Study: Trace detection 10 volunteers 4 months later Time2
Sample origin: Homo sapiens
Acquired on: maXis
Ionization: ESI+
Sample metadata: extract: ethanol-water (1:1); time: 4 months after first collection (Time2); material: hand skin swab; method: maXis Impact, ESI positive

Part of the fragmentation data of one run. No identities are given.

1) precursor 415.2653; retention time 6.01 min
m/z 415.266  100, 369.158  40, 154.930  21, 136.919  16, 387.174  15, 351.148  14, 352.155  14, 357.254  12, 172.940  12, 168.116  10.

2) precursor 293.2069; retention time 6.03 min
m/z 293.207  100, 223.128  23, 175.146  23, 219.203  23, 107.081  22, 118.955  20, 251.199  18, 229.113  17, 215.024  16, 239.861  16.

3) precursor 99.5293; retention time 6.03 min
m/z 97.010  100, 88.025  97, 97.031  94.

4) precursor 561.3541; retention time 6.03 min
m/z 559.344  100, 227.127  49, 365.131  46, 201.148  45, 177.106  38, 543.389  37, 109.105  37, 166.092  35, 544.394  33, 146.035  33.

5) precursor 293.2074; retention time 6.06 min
m/z 293.208  100, 111.083  17, 274.167  15, 165.026  14, 218.091  13, 213.108  13, 223.101  13, 263.074  13, 272.190  12, 237.114  11.

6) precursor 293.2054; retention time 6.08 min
m/z 293.209  100, 169.977  25, 224.122  23, 225.145  22, 258.117  22, 195.098  21, 275.187  20, 98.056  20, 219.215  19, 158.972  19.

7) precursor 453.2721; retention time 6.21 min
m/z 453.276  100, 451.258  14, 369.158  9, 227.198  7, 228.203  6, 451.760  6, 83.088  4, 124.076  4, 168.106  4, 263.158  4.

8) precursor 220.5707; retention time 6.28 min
m/z 105.033  100, 209.064  51, 178.999  43, 210.069  42, 148.052  33, 140.037  31, 164.074  27, 90.973  26, 92.948  25, 185.058  25.

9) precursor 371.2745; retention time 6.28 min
m/z 283.263  100, 371.276  52, 284.264  22, 111.114  19, 310.314  18, 331.204  16, 136.920  11, 189.999  10, 123.115  10, 153.125  9.

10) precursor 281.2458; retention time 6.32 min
m/z 281.243  100, 97.101  95, 147.114  90, 245.222  76, 95.084  60, 263.240  51, 111.109  41, 133.100  38, 179.143  37, 141.113  30.

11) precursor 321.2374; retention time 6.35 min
m/z 321.240  100, 303.226  24, 103.075  14, 319.181  13, 175.150  12, 278.139  11, 163.071  11, 252.020  10, 270.148  10, 305.166  10.

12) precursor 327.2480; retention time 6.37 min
m/z 327.250  100, 304.182  25, 275.145  9, 270.093  8, 276.156  8, 325.215  7, 135.112  6, 281.124  6, 304.225  6, 125.093  6.

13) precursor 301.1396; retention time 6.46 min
m/z 301.140  100, 121.107  20, 225.205  19, 265.262  19, 255.158  18, 263.084  17, 209.092  16, 255.231  15, 277.144  15, 218.103  15.

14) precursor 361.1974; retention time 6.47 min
m/z 361.199  100, 281.247  19, 359.366  15, 175.132  11, 351.197  11, 343.309  10, 337.679  10, 220.094  10, 327.166  10, 327.261  9.

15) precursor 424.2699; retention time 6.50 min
m/z 424.273  100, 324.325  19, 383.187  5, 155.099  2, 422.278  1, 124.079  1, 385.173  1, 169.189  1, 207.085  1, 235.114  1.

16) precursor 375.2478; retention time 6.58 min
m/z 375.252  100, 261.147  8, 109.105  8, 333.228  7, 354.225  7, 357.261  7, 189.038  7, 85.062  7, 285.156  7, 338.188  7.

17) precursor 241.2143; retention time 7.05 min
m/z 223.208  100, 205.192  58, 167.142  45, 91.060  30, 95.091  27, 135.114  27, 171.133  23, 125.133  22, 125.096  20, 129.130  19.

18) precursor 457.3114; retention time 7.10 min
m/z 457.317  100, 352.356  21, 353.355  16, 121.099  15, 203.091  14, 93.075  14, 89.060  14, 131.007  13, 210.109  13, 418.233  12.

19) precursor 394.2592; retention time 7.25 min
m/z 394.261  100, 392.259  6, 324.215  5, 178.073  5, 102.071  4, 379.281  4, 375.293  4, 392.755  4, 328.248  4, 125.087  4.

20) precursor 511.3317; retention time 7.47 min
m/z 511.336  100, 397.273  5, 168.111  3, 509.356  3, 469.389  3, 227.130  3, 176.114  3, 188.105  3, 467.352  3, 479.284  3.

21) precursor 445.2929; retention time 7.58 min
m/z 445.294  100, 443.338  15, 443.271  7, 133.086  5, 204.086  5, 285.188  5, 427.312  5, 313.303  4, 102.063  4, 386.320  4.

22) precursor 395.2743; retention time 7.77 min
m/z 395.278  100, 197.199  10, 393.206  9, 198.192  6, 387.727  6, 393.118  6, 309.146  5, 353.281  5, 199.182  5, 351.179  5.

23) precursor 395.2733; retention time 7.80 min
m/z 395.277  100, 229.176  37, 393.213  35, 197.201  32, 322.324  25, 377.338  19, 294.292  17, 161.069  17, 199.034  17, 177.002  15.

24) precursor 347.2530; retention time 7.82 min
m/z 347.257  100, 149.047  12, 151.110  10, 135.084  9, 304.263  8, 151.092  8, 345.237  8, 343.084  7, 181.095  7, 301.206  6.

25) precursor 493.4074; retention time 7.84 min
m/z 493.409  100, 133.085  70, 177.109  57, 283.174  55, 89.058  53, 239.155  28, 285.176  23, 451.317  22, 90.066  21, 178.112  20.

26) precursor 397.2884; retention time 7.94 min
m/z 397.291  100, 143.069  29, 125.061  15, 97.064  14, 327.222  12, 239.232  12, 395.283  10, 394.774  8, 395.221  8, 109.074  6.

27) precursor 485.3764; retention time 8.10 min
m/z 485.380  100, 483.356  20, 483.312  12, 469.358  11, 117.092  9, 410.285  8, 210.115  8, 241.124  7, 441.127  7, 230.009  7.

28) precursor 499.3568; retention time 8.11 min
m/z 499.361  100, 496.342  19, 381.264  7, 381.274  6, 497.359  5, 382.277  5, 482.378  5, 226.948  5, 90.977  5, 245.137  4.

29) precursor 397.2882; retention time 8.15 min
m/z 397.292  100, 327.223  19, 395.315  17, 139.143  15, 351.290  14, 311.151  14, 115.082  14, 111.045  13, 333.272  13, 364.308  13.

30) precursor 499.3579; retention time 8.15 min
m/z 499.360  100, 497.365  32, 496.340  19, 226.951  19, 150.121  11, 381.273  10, 124.073  9, 158.963  8, 496.838  8, 407.291  7.
